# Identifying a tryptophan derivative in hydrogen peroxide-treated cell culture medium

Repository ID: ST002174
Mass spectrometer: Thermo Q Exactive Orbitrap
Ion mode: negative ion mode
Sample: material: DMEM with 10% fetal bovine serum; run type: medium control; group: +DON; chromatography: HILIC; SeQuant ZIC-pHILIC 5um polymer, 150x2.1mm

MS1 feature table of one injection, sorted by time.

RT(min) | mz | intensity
2.99 | 126.0662 | 5.5e4
2.99 | 404.1869 | 5.4e4
2.99 | 436.2837 | 5.2e4
2.99 | 478.2945 | 5.1e4
2.99 | 83.0433 | 4.3e4
2.99 | 411.1607 | 4.3e4
3.02 | 196.0245 | 8.6e4
3.02 | 209.0944 | 7.0e4
3.02 | 287.2230 | 5.2e4
3.02 | 249.0321 | 4.6e4
3.02 | 215.1285 | 3.8e4
3.06 | 173.1175 | 1.5e5
3.06 | 155.1069 | 1.1e5
3.06 | 329.2336 | 5.8e4
3.06 | 409.2366 | 5.8e4
3.06 | 500.2795 | 4.9e4
3.06 | 230.9966 | 4.7e4
3.06 | 315.1752 | 4.6e4
3.06 | 217.1441 | 4.2e4
3.06 | 188.0823 | 4.1e4
3.06 | 153.0912 | 2.9e4
3.08 | 173.0244 | 1.1e5
3.08 | 185.1111 | 8.5e4
3.08 | 199.1334 | 6.0e4
3.08 | 166.0396 | 4.7e4
3.08 | 91.0380 | 4.5e4
3.08 | 200.1075 | 3.8e4
3.08 | 155.1181 | 3.4e4
3.11 | 94.9960 | 5.8e4
3.11 | 177.0913 | 4.2e4
3.14 | 141.1024 | 6.4e4
3.14 | 211.0760 | 6.4e4
3.14 | 227.1286 | 5.5e4
3.17 | 194.1293 | 4.4e4
3.17 | 83.0377 | 2.7e4
3.20 | 198.0701 | 2.3e5
3.20 | 165.9782 | 1.3e5
3.20 | 301.1594 | 9.6e4
3.20 | 141.0911 | 8.1e4
3.20 | 305.1665 | 7.9e4
3.20 | 148.9516 | 5.4e4
3.20 | 195.0149 | 4.8e4
3.20 | 138.0187 | 4.3e4
3.20 | 226.9944 | 4.2e4
3.20 | 247.9315 | 3.9e4
3.20 | 116.9585 | 2.4e4
3.23 | 106.0207 | 2.2e5
3.23 | 226.1810 | 1.7e5
3.23 | 107.0558 | 9.7e4
3.23 | 185.1176 | 9.4e4
3.23 | 156.0592 | 7.5e4
3.23 | 448.3080 | 7.0e4
3.23 | 213.0404 | 6.5e4
3.23 | 341.2814 | 6.2e4
3.23 | 179.0342 | 4.6e4
3.23 | 258.1710 | 4.2e4
3.23 | 213.0917 | 3.9e4
3.23 | 142.0990 | 3.6e4
3.23 | 102.0550 | 3.6e4
3.23 | 169.1338 | 3.3e4
3.25 | 124.0520 | 3.1e4
3.28 | 201.0811 | 8.9e4
3.28 | 237.1130 | 7.0e4
3.28 | 179.0706 | 6.1e4
3.28 | 170.9846 | 5.6e4
3.28 | 98.9658 | 2.6e4
3.30 | 159.1018 | 1.2e5
3.30 | 245.1391 | 5.5e4
3.30 | 195.0292 | 5.2e4
3.30 | 214.0923 | 4.3e4
3.30 | 245.1155 | 3.4e4
3.30 | 268.0953 | 3.2e4
3.30 | 107.0602 | 2.7e4
3.30 | 197.1177 | 2.6e4
3.33 | 199.0244 | 2.2e5
3.33 | 199.1281 | 1.2e5
3.33 | 241.1079 | 7.1e4
3.33 | 243.1711 | 6.7e4
3.33 | 213.1128 | 6.6e4
3.33 | 165.0184 | 6.3e4
3.33 | 151.0391 | 5.3e4
3.33 | 234.0994 | 4.1e4
3.33 | 143.0816 | 2.7e4
3.33 | 97.0648 | 2.6e4
3.35 | 171.1019 | 2.3e5
3.35 | 279.0334 | 1.8e5
3.35 | 166.9730 | 1.6e5
3.35 | 182.0928 | 1.5e5
3.35 | 237.1242 | 9.8e4
3.35 | 241.9960 | 8.5e4
3.35 | 201.1126 | 7.2e4
3.35 | 301.1212 | 7.1e4
3.35 | 127.0754 | 7.1e4
3.35 | 229.1078 | 6.2e4
3.35 | 197.0602 | 5.5e4
3.35 | 257.1394 | 4.5e4
3.35 | 273.1347 | 3.2e4
3.35 | 215.0708 | 3.0e4
3.38 | 277.1349 | 2.2e5
3.38 | 157.0861 | 2.2e5
